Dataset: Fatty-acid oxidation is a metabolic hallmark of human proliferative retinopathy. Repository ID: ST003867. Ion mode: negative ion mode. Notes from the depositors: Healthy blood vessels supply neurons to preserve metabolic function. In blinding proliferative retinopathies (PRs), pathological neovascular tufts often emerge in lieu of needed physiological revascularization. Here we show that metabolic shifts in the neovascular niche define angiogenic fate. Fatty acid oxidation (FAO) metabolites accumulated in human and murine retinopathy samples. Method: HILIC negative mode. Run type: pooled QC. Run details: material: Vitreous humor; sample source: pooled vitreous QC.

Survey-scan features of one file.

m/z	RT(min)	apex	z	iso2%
472.204	2.48	1.5e5	-	-
356.175	2.48	1.0e6	1	-
341.109	2.48	7.3e5	-	-
379.083	2.48	2.3e5	-	-
241.082	2.48	1.6e5	-	-
213.094	2.49	1.9e5	-	-
288.077	2.49	1.4e5	-	-
401.131	2.50	6.4e5	-	-
225.062	2.50	3.7e5	-	-
283.139	2.50	3.4e5	-	-
156.103	2.50	2.0e5	-	-
212.067	2.50	9.7e5	-	-
472.179	2.50	4.7e5	-	-
174.962	2.51	2.2e5	-	-
100.934	2.52	7.2e5	-	-
221.012	2.52	5.8e5	-	-
181.060	2.52	3.1e5	-	-
161.046	2.53	1.1e6	-	-
212.084	2.53	5.6e5	-	-
179.048	2.53	1.5e5	-	-
130.093	2.53	3.1e5	-	-
310.126	2.53	1.8e5	-	-
212.085	2.53	3.4e5	-	-
152.044	2.53	3.4e5	-	-
175.051	2.54	2.6e5	-	-
173.009	2.54	1.8e5	-	-
286.046	2.54	1.6e5	-	-
508.317	2.54	1.5e5	-	-
173.958	2.55	1.3e6	-	-
283.114	2.55	5.3e5	-	-
254.020	2.55	1.4e5	-	-
119.017	2.55	8.6e5	-	-
130.083	2.55	2.0e5	-	-
212.067	2.57	1.0e6	-	-
212.061	2.57	2.0e5	-	-
196.994	2.57	4.0e5	-	-
76.970	2.58	1.5e6	-	-
253.021	2.58	1.5e6	-	-
174.955	2.58	8.2e5	-	-
212.085	2.58	3.1e5	-	-
156.944	2.58	2.4e5	-	-
514.303	2.58	1.5e5	-	-
116.072	2.58	1.3e6	-	-
249.977	2.58	2.7e5	-	-
202.987	2.58	1.7e5	-	-
232.979	2.59	4.6e5	-	-
175.035	2.59	2.7e5	-	-
95.980	2.59	2.1e5	-	-
232.925	2.59	1.0e6	-	-
187.973	2.59	9.7e5	-	-
155.947	2.59	3.6e5	1	-
246.995	2.59	2.0e5	-	-
287.044	2.59	1.7e5	-	-
112.052	2.59	1.7e5	-	-
146.966	2.59	1.4e5	-	-
131.091	2.60	1.3e6	-	-
119.017	2.60	8.8e5	-	-
100.934	2.60	7.5e5	-	-
246.940	2.60	5.1e5	-	-
250.108	2.60	2.2e5	-	-
233.924	2.60	1.8e5	-	-
187.977	2.60	1.4e5	-	-
271.031	2.60	1.6e5	-	-
182.979	2.61	1.4e5	-	-
76.970	2.61	1.3e6	-	-
249.038	2.61	2.4e5	-	-
247.041	2.62	6.5e5	-	-
254.961	2.62	2.5e5	-	-
272.089	2.62	1.5e5	-	-
212.065	2.62	5.5e5	-	-
127.001	2.64	7.7e5	-	-
125.018	2.64	4.2e5	-	-
351.094	2.64	3.7e5	1	-
274.060	2.64	2.4e5	-	-
155.947	2.64	3.4e5	-	-
201.026	2.64	3.1e5	-	-
365.110	2.64	2.3e5	-	-
158.912	2.65	3.7e5	-	-
71.014	2.65	2.0e5	-	-
116.066	2.65	1.6e5	-	-
209.066	2.65	5.9e5	-	-
220.119	2.65	3.2e5	1	-
119.035	2.65	2.7e5	-	-
157.033	2.65	2.2e5	-	-
209.074	2.65	2.1e5	-	-
397.136	2.65	1.4e5	-	-
113.022	2.66	7.3e5	1	-
205.054	2.66	2.6e5	-	-
146.966	2.66	2.1e5	-	-
383.120	2.66	1.8e5	-	-
112.986	2.66	1.5e5	-	-
212.061	2.67	2.6e5	-	-
76.970	2.67	1.0e6	-	-
116.067	2.68	3.8e5	-	-
290.037	2.68	3.1e5	-	-
117.001	2.68	1.7e5	-	-
316.117	2.68	1.6e5	-	-
247.062	2.68	1.5e5	-	-
119.017	2.69	1.0e6	-	-
211.010	2.69	2.2e5	-	-
